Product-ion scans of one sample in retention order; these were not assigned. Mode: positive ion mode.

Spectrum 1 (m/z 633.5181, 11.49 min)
633.5177 100.0
321.2453 9.5
339.2966 4.6
322.2479 2.8
377.2692 2.7
355.2859 1.4
631.5416 1.4
347.2692 1.2
348.2659 1.2
630.5298 1.1

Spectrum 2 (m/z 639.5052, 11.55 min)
639.5069 100.0
636.5292 2.8
619.5452 2.3

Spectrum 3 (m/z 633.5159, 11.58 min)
633.5156 100.0
337.2779 12.9
377.2710 8.9
335.2704 6.5
630.5055 6.1
313.2791 5.5

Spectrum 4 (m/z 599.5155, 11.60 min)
599.5143 100.0
95.0877 13.7
123.1195 12.9
263.2420 12.7
135.1175 10.2
121.1035 9.4
109.1031 8.8
107.0871 7.6
81.0723 7.4
175.1514 6.9

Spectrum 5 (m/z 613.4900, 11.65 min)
613.4891 100.0
339.2955 11.7
335.2297 6.6
335.2592 6.2
95.0849 5.1

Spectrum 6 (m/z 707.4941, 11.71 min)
639.5067 100.0
640.5097 64.7
641.5168 13.4
705.5390 9.5
90.9784 7.5
339.2953 7.0
704.5640 4.2

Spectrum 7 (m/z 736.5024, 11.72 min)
599.5131 100.0
600.5185 23.6
164.0128 20.4
595.4774 20.3
736.4964 18.7
693.4632 12.9
573.5054 9.7
596.4805 7.9
694.4666 6.9
263.2473 6.4

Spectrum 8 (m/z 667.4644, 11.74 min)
667.7946 100.0
667.4564 86.9
667.1199 39.4
666.7845 29.6

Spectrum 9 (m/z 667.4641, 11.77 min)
667.4615 100.0
552.3408 18.7
496.2790 16.1
608.4075 13.9
664.4731 9.4
439.2169 8.3

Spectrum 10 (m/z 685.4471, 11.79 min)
685.4475 100.0

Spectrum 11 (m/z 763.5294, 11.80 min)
101.0726 100.0
164.0108 26.5
621.4951 23.0
719.4705 12.6
599.5120 12.0
120.9680 10.9
763.5183 10.1
622.5012 7.7
102.0749 4.9
720.4725 4.3

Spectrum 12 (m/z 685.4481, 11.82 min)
685.4476 100.0

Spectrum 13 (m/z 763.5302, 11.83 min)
101.0724 100.0
164.0101 19.6
621.4963 19.2
719.4759 11.5
599.5096 10.3
120.9670 8.4
622.5020 6.7
102.0768 6.6
720.4808 5.4
600.5162 4.5

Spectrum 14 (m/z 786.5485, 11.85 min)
124.0888 100.0
784.5021 61.4
125.0835 20.8
184.0742 11.8
123.0926 6.4
185.0801 5.0
167.9818 4.9
551.3340 4.8
664.4613 3.7
126.0814 3.3

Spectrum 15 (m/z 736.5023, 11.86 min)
599.5123 100.0
595.4786 30.5
600.5187 29.0
164.0096 29.0
736.5018 28.1
693.4549 18.0
120.9681 15.5
573.4943 14.0
596.4860 10.8
337.2812 7.7

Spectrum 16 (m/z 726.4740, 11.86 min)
685.4480 100.0
686.4488 44.9
662.5790 14.6
687.4504 10.5
663.5881 3.9

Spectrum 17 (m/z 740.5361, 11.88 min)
599.5134 100.0
600.5169 47.8
601.5296 10.1
737.5069 6.9
306.2852 6.4
339.2974 6.4
337.2797 5.2
164.0084 4.9
304.2629 4.3
597.4862 3.6

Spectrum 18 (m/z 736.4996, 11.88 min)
599.5107 100.0
600.5180 30.0
595.4800 24.7
736.4936 22.7
164.0118 20.8
693.4565 17.6
573.4927 12.3
596.4835 11.7
120.9678 8.4
337.2815 8.3

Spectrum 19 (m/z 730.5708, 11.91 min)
662.5812 100.0
663.5821 34.3
686.4557 15.0
727.4786 10.3
664.5844 9.1
184.0732 8.0
687.4525 7.3
684.5573 6.1
662.5122 5.4
164.0029 4.3

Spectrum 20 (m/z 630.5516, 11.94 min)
630.5534 100.0
627.5055 4.2
345.2454 3.6
628.7691 3.6

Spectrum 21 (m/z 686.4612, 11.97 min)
615.5063 100.0
686.4549 59.0
616.5092 49.8
617.5115 13.3
683.4463 5.3
90.9757 4.9

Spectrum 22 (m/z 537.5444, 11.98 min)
282.2838 100.0
299.3084 24.3
283.2855 19.0
281.2991 13.3
300.3123 5.0
537.5452 3.6

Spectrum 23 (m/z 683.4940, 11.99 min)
615.5057 100.0
616.5088 42.5
617.5139 7.3

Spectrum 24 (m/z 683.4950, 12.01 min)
615.5053 100.0
616.5087 44.7
617.5071 8.5
90.9791 7.7

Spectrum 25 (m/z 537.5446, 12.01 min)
282.2839 100.0
281.3003 20.8
283.2863 20.2
299.3094 18.2
537.5411 5.4
300.3123 4.2

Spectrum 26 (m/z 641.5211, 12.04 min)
641.5189 100.0
640.4327 4.0

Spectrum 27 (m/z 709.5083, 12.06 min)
641.5187 100.0
642.5240 37.7
643.5245 10.0
706.4850 3.2
573.4896 3.1

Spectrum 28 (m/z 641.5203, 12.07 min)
641.5207 100.0
641.4290 5.6
640.4249 4.5

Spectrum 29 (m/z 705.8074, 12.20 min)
641.5178 100.0
705.8096 82.9
642.5237 36.4
643.5414 6.6
539.3587 6.1
394.2456 5.7
703.5577 5.3
313.2039 5.1

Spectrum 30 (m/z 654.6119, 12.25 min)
636.6011 100.0
280.2670 62.1
637.6039 61.3
262.2569 59.2
298.2795 42.6
618.5832 23.4
263.2422 19.6
281.2682 18.2
619.5999 16.3
654.6139 16.2

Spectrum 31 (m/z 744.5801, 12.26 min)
676.5930 100.0
677.5958 45.5
600.5146 14.5
678.6047 9.9
698.5726 5.2
601.5160 4.8

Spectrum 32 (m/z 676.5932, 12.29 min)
676.5944 100.0
662.6110 1.7

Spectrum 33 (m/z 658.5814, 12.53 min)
658.5826 100.0
591.5032 20.1
592.5067 6.7

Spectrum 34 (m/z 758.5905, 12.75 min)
690.6042 100.0
691.6081 42.6
692.6122 13.3
599.5041 6.2
164.0110 5.9
712.5893 5.8
719.4686 5.3
621.4929 5.3
457.2296 4.8
690.5174 3.4

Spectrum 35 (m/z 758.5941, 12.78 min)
690.6034 100.0
691.6111 37.6
692.6190 13.5
621.4919 7.6
712.5900 5.6
719.4739 5.5
120.9663 5.3
756.4893 5.1
599.5034 4.8
618.5143 3.3

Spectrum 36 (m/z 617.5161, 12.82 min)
617.5161 100.0
540.0076 23.1
393.9702 11.5
413.9785 11.2

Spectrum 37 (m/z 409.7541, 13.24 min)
337.2048 100.0
335.1897 99.5
317.1787 65.4
163.0146 35.5
319.1946 21.1
124.9993 19.2
336.1935 15.4
184.0721 15.1
338.2070 13.2
355.2133 12.4

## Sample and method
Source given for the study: food fermentation metagenome
Mass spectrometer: maXis
Preparation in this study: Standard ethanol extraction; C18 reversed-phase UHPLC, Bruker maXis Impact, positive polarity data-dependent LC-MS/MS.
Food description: raw lentil tempeh
Material: Tempeh_fermented_soybean_product
Extract: ethanol
Method: maXis Impact, C18 RP-UHPLC, positive mode LC-MS/MS
Title: GFOP - Food - Plate4 fermented
Accession: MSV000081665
